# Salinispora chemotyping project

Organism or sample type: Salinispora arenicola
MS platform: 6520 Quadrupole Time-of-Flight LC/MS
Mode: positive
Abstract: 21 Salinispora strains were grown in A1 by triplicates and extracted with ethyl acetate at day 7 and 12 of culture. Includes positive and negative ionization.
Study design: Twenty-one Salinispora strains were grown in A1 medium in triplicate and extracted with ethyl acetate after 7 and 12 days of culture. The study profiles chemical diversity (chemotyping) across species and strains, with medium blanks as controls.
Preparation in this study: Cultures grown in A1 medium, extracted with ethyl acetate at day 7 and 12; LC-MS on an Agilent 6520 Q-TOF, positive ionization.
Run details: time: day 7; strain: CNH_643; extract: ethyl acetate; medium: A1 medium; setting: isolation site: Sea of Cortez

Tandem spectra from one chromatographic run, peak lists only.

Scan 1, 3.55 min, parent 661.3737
177.0906 (16)  207.1012 (8)  239.1183 (7)  269.1370 (7)  283.1514 (100)
283.2116 (7)  284.1546 (9)  284.8295 (6)  315.1774 (36)

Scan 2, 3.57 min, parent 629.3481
278.0936 (4)  283.1506 (66)  313.3612 (8)  315.1766 (100)  316.1783 (15)

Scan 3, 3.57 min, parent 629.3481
177.0886 (7)  207.0963 (22)  207.1262 (5)  253.1412 (13)  283.1510 (100)
283.1992 (5)  284.1515 (18)  315.1736 (16)  315.1989 (8)

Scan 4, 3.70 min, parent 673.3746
177.0881 (11)  207.0913 (5)  283.1521 (75)  359.2054 (60)  359.9435 (4)
620.2299 (8)  668.9128 (3)  669.8844 (5)  673.3734 (100)

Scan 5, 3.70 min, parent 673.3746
207.0983 (37)  253.1442 (5)  283.0728 (10)  283.1058 (9)  283.1508 (100)
284.1560 (11)  359.2048 (17)

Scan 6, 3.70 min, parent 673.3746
177.0893 (97)  207.0975 (100)  253.1377 (9)  283.1410 (11)

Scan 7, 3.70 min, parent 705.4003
177.0831 (30)  207.0978 (59)  283.1505 (100)  284.1428 (9)  359.2024 (54)
359.2849 (5)  360.2108 (5)  670.8925 (6)  673.3751 (16)  673.9240 (5)
674.3789 (13)

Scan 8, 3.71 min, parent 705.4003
177.0906 (69)  177.1203 (7)  193.1189 (11)  207.0963 (100)  236.2357 (7)
253.1357 (16)  283.1454 (17)  329.1950 (11)

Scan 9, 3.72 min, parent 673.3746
177.0866 (20)  207.0978 (31)  283.1494 (100)  284.1520 (17)  359.2026 (59)
359.2379 (5)  597.2859 (6)  673.3779 (7)

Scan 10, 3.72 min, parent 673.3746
177.0893 (82)  178.0900 (9)  205.9732 (8)  207.0984 (100)  253.1296 (6)
283.1518 (15)

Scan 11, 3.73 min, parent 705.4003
177.0893 (100)  205.9510 (7)  207.0988 (90)  208.0453 (4)  253.1441 (20)
283.1518 (28)  406.1302 (9)

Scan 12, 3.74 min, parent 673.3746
177.0848 (21)  207.1084 (8)  207.1460 (2)  281.7495 (3)  283.1481 (37)
283.1875 (3)  357.2549 (3)  359.1973 (36)  359.2318 (11)  669.0917 (3)
669.2664 (2)  669.4143 (2)  670.5138 (3)  673.3762 (100)

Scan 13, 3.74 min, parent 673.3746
177.0889 (18)  207.0997 (19)  253.0968 (10)  281.7369 (8)  283.1510 (100)
359.2003 (74)  360.2011 (6)  574.2730 (5)  673.3712 (10)

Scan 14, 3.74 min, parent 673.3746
169.9922 (11)  177.0877 (100)  178.0909 (23)  193.1159 (7)  207.0717 (10)
207.0950 (72)  208.1019 (8)  283.1142 (8)  283.1572 (33)

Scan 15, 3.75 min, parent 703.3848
177.0892 (76)  206.0359 (5)  207.0992 (100)  208.0986 (11)  283.1513 (18)
284.1544 (5)

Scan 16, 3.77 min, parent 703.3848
177.0879 (9)  207.0982 (44)  283.1515 (75)  283.2401 (5)  359.2046 (100)
360.2024 (18)  385.1392 (5)  627.3069 (14)

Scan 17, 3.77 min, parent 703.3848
177.0880 (89)  206.2308 (8)  207.1009 (100)  208.0999 (26)  499.5947 (7)

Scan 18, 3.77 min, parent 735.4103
177.0833 (14)  207.1031 (5)  282.7728 (7)  283.1467 (8)  284.1552 (20)
359.2055 (84)  673.3664 (13)  674.2770 (6)  674.3893 (9)  703.3807 (100)
703.8850 (5)  704.0632 (6)  704.3851 (44)  705.1440 (5)

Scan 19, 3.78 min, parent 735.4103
177.0899 (100)  177.2176 (6)  178.0907 (30)  207.0983 (34)  210.2329 (13)
253.1413 (35)  283.1516 (35)  329.1928 (13)  435.1233 (53)  649.5333 (10)

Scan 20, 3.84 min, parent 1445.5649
734.2749 (99)  735.2698 (25)  735.7300 (4)  1445.5588 (100)

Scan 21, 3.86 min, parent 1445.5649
734.2772 (100)  735.2744 (23)  1445.5544 (24)

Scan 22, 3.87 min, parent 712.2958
145.0991 (12)  151.0771 (100)  164.1123 (58)  173.0960 (29)  207.1021 (65)
288.0495 (84)  289.1866 (9)  301.0681 (13)  331.1908 (11)  348.2245 (11)
410.0825 (27)  410.1229 (29)  478.1544 (23)  514.1716 (21)

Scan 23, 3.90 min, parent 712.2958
260.0574 (48)  289.1743 (22)  412.1191 (10)  497.1744 (34)  534.1779 (12)
577.2093 (16)  602.4791 (10)  620.2422 (32)  620.8405 (9)  677.9316 (11)
680.2644 (100)  681.2755 (11)  682.4239 (10)  682.5965 (12)

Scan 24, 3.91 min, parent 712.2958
156.1099 (49)  161.0980 (45)  179.1044 (19)  288.0487 (100)  288.0981 (13)
289.0557 (52)  298.1855 (25)  332.8893 (12)  333.2277 (12)  496.1653 (19)
620.2425 (25)  623.2632 (30)  640.2928 (56)  682.4229 (21)

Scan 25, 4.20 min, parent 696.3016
111.0784 (25)  152.0801 (11)  215.1837 (18)  272.0545 (10)  272.0734 (8)
394.1239 (8)  558.2534 (10)  586.2571 (21)  587.2393 (10)  604.2456 (17)
605.2560 (10)  664.2744 (100)  665.2670 (18)  696.3005 (71)

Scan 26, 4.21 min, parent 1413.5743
682.2329 (3)  718.2768 (58)  718.7585 (3)  719.2878 (16)  719.5947 (3)
1112.4142 (9)  1356.8942 (3)  1404.1208 (2)  1405.4446 (2)  1406.1694 (3)
1407.4216 (3)  1413.5669 (100)

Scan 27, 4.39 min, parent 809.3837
124.0442 (8)  259.1642 (11)  278.7373 (7)  361.2046 (13)  537.1241 (14)
537.1497 (8)  596.1742 (16)  678.4125 (8)  703.2786 (7)  791.3847 (41)
791.4240 (18)  792.3717 (41)  805.8081 (15)  809.3779 (100)

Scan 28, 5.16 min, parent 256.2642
102.0898 (10)  130.1238 (12)  141.9734 (4)  158.1570 (9)  172.1699 (10)
172.2090 (1)  232.7738 (1)  256.2655 (100)

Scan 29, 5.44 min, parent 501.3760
162.1539 (6)  163.0744 (100)  163.1222 (5)  164.0699 (12)  164.0877 (5)
177.0893 (60)  501.3742 (78)

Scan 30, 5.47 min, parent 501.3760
163.0704 (27)  164.0775 (7)  179.0680 (11)  185.0847 (19)  207.0970 (6)
209.1103 (18)  239.1185 (12)  283.1469 (6)  393.2266 (8)  393.2907 (30)
393.3291 (6)  470.3727 (5)  470.7949 (9)  501.3744 (100)

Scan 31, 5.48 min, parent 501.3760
163.0706 (100)  163.1136 (4)  164.0806 (12)  177.0881 (6)  209.1159 (23)
501.3803 (41)
